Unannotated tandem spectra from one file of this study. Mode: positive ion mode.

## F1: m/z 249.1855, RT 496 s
strong (>30%): 193.1248 249.1870
medium (5-30%): 179.1479 194.1253

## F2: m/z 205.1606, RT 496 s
strong (>30%): 105.0671 115.0565 115.0582 118.0747 131.0855 143.0492 146.0721 154.0783 156.0896 156.0915 157.0921 157.0961 162.0989 171.1137 171.1158 186.1332 186.1397
medium (5-30%): 105.0719

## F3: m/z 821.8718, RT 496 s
strong (>30%): 102.0662 102.0694 103.0761 133.0870 146.0988 607.3936
medium (5-30%): 99.0821 101.0597 129.0903 131.0729 133.0851 133.0906 386.9307 452.9512 535.3537 742.4601 780.5178 814.7563

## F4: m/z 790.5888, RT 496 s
strong (>30%): 101.0597 103.0761 117.0928 133.0870 133.0888 133.0906 790.5895 790.5939
medium (5-30%): 101.0613 102.0662 102.0678 103.0777 131.0711 133.0851 177.1126 177.1147 790.5806 790.5984

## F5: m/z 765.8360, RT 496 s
strong (>30%): 101.0597 102.0694 103.0761 109.0764 109.0781 133.0870 133.0888 177.1168 758.1772 763.8575 763.8619 764.1807 764.1851 764.1938
medium (5-30%): 102.0678 129.0921 133.0906 147.1053

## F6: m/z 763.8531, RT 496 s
strong (>30%): 103.0761 103.0793 133.0870 133.0888 177.1105 298.8506 364.9007 401.2699 518.6918 553.7172
medium (5-30%): 99.0805 109.0731 146.0950 343.2352 534.8676 758.1816 758.8431 763.8531

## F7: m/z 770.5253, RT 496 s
strong (>30%): 101.0629 102.0710 127.0783 129.0921 133.0851 133.0870 133.0888 303.8680 362.2461 378.9033 398.7667 540.7825 694.2382 727.6577 762.0286
medium (5-30%): 103.0777 369.2575 685.9481

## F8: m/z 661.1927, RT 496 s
strong (>30%): 103.0777 109.0764 109.0781 129.0939 133.0870 133.0888 133.0906 177.1168
medium (5-30%): 101.0613 102.0694 129.0921 147.1053 147.1072 182.1255 279.1854 345.2289 433.0297 475.6512

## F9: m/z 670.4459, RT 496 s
strong (>30%): 101.0597 103.0761 109.0764 148.1036 247.8044 365.1724 386.7691 398.2682 405.9590 419.0761 459.9737 485.7924 505.5676 536.6232 610.3805 637.7681 662.9301 664.8030

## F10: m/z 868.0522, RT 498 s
strong (>30%): 101.0613 103.0761 133.0888 177.1126 702.0839
medium (5-30%): 101.0629 102.0694 103.0777 116.0860 124.0820 133.0870 138.0974 184.1228 235.1613 338.7298 416.2793 482.2809 866.1243

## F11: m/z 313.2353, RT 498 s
strong (>30%): 313.2361 313.2389
medium (5-30%): 95.0868 142.0756 146.1046 225.1148 243.1769 267.1768 277.2165 295.2337 313.2333
weak (<5%): 139.1151 295.1061

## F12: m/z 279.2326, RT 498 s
strong (>30%): 95.0837 95.0853 95.0868 95.0884 135.1182 209.1527 279.2356
medium (5-30%): 96.0895 96.0911 105.0719 109.1061 115.0599 117.0705 121.1023 131.0910 133.1052 143.1097 177.1652

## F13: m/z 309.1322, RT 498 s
strong (>30%): 95.0884 255.1492 309.1299 309.1327
medium (5-30%): 129.0705 186.8324 210.8634 216.0720 226.8251 226.8799 250.8036 251.1040

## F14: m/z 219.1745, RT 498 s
strong (>30%): 115.0548 118.0781 132.0571 132.0589 149.0976 165.1268 219.1772
medium (5-30%): 95.0498 107.0526 131.0512 133.0341 136.9337 179.1098
weak (<5%): 129.0723

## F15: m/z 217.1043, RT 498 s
strong (>30%): 217.1023 217.1069
medium (5-30%): 173.0811 217.1046

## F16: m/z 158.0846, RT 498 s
strong (>30%): 102.0455 103.0569 104.0491 115.0548 115.0582 116.0656 117.0620 130.0653 130.0671 140.0524 143.0738 158.0840 158.0880
medium (5-30%): 95.0498 98.0623 103.0552 115.0531 142.0794

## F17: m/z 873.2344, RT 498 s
strong (>30%): 101.0613 102.0694 103.0761 103.0777 109.0748 117.0911 129.0921 133.0870 133.0888 133.0906 161.1205 871.5836 871.5928
medium (5-30%): 101.0597 133.0851 147.1053 189.1160 395.9285

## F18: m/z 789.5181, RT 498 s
strong (>30%): 101.0597 101.0613 102.0678 109.0764 124.0837 124.0855 129.0939 129.0957 133.0870 133.0888 133.0906 205.1452 329.2144 384.7517 397.2692 444.2891 491.3146 564.0541

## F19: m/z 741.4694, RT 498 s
strong (>30%): 102.0678 102.0694 109.0764 133.0870 133.0888 177.1147
medium (5-30%): 101.0597 101.0613 101.0629 101.0978 102.0710 103.0777 124.0820 133.0906 138.1012 177.1126 391.9327 520.0171

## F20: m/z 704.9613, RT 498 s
strong (>30%): 102.0694 109.0764 133.0888
medium (5-30%): 101.0597 101.0629 102.0678 103.0761 103.0777 117.0911 124.0820 129.0939 131.0711 133.0870 133.0906 177.1168 220.1468 339.8912 374.4164

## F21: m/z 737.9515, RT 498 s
strong (>30%): 102.0726 109.0764 124.0837 130.0635 133.0870 133.0888 177.1168 282.1930 342.8987 354.2483 467.3234 478.1566 478.1739 478.1808 493.3237 595.2492 681.7166 721.6384

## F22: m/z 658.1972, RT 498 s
strong (>30%): 101.0613 102.0662 103.0793 129.0939 131.0910 131.1091 133.0870 133.0888 146.0969 147.1034
medium (5-30%): 109.0797 129.0921 244.1710 498.8355 564.3770 653.6979 654.4536 658.2025

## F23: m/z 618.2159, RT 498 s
strong (>30%): 101.0597 101.0613 103.0761 103.0777 124.0820 129.0939 131.0892 133.0851 133.0870 133.0888 177.1147 205.1475 235.1588 347.2461
medium (5-30%): 147.1053 336.7376 375.7599 413.2894

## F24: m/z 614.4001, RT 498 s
strong (>30%): 101.0597 109.0764 109.0781 129.0939 133.0870 133.0888 177.1168 259.1582 312.2217 337.2278 339.2390 342.9016 354.7303 365.2419 457.2968 462.3016 485.0056 585.0340

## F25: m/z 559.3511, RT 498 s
strong (>30%): 102.0694 133.0870 133.0888 147.1091 153.1050 177.1147 235.1588 266.1858 268.8324 280.9255 291.8521 305.9458 399.2433 438.2872 448.2751 480.7933 481.3063 523.3124

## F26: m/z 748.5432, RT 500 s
strong (>30%): 113.0634 748.5396 748.5439 748.5482 748.5526
medium (5-30%): 113.0600 132.1116 147.1034 167.1188 229.8147 288.1867 310.2033 314.6921 324.7111 342.2201 383.2591 420.2804 511.7547

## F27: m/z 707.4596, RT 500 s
strong (>30%): 102.0694 109.0781 129.0921 133.0870 133.0888 133.0906 177.1147
medium (5-30%): 104.0797 133.0815 133.0851 147.1072 175.1182 318.2060 337.2249 338.2210 342.2376 356.9958 561.3739

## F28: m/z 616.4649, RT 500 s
strong (>30%): 616.4626 616.4666 616.4705
medium (5-30%): 97.1022 99.1183 133.0870 133.0888 221.1374 228.1503 265.1684 273.2447 459.2826 599.4398 599.4436 600.4423 616.4587
weak (<5%): 223.1559 371.2278

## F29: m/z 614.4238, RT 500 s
strong (>30%): 101.0613 102.0694 103.0761 133.0870 133.0888 147.1034 153.1011 173.1185 266.1600 298.9435 322.7266 354.9863 363.2303 369.2484 377.9349 393.4421 474.3287 586.7285

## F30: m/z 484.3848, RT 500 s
strong (>30%): 327.2018 327.2047 327.2075 467.3576 467.3610 484.3863 484.3898
medium (5-30%): 133.0870 133.0888 177.1105 327.1961 327.1989 436.2385 467.3644 467.3678 467.3712 468.3625 484.3828

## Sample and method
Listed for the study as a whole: Penicillium atramentosum, Vibrio cholerae O1 biovar El Tor
MS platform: timsTOF fleX
Preparation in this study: LC-TIMS-MS/MS and MALDI-TIMS-qTOF imaging on a timsTOF fleX; samples at 1 mg/mL in methanol.
Study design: Raw timsTOF fleX data were converted to open formats (mzML, imzML) with the TIMSCONVERT workflow to preserve ion mobility data. Samples include extracts from Penicillium atramentosum and Vibrio cholerae, alongside a methanol solvent control.
Method: timsTOF fleX
Project: TIMSCONVERT Raw Data LC-TIMS-MS/MS MALDI-TIMS-qTOF-DD MAALDI-TIMS-qTOF-IMS
Accession: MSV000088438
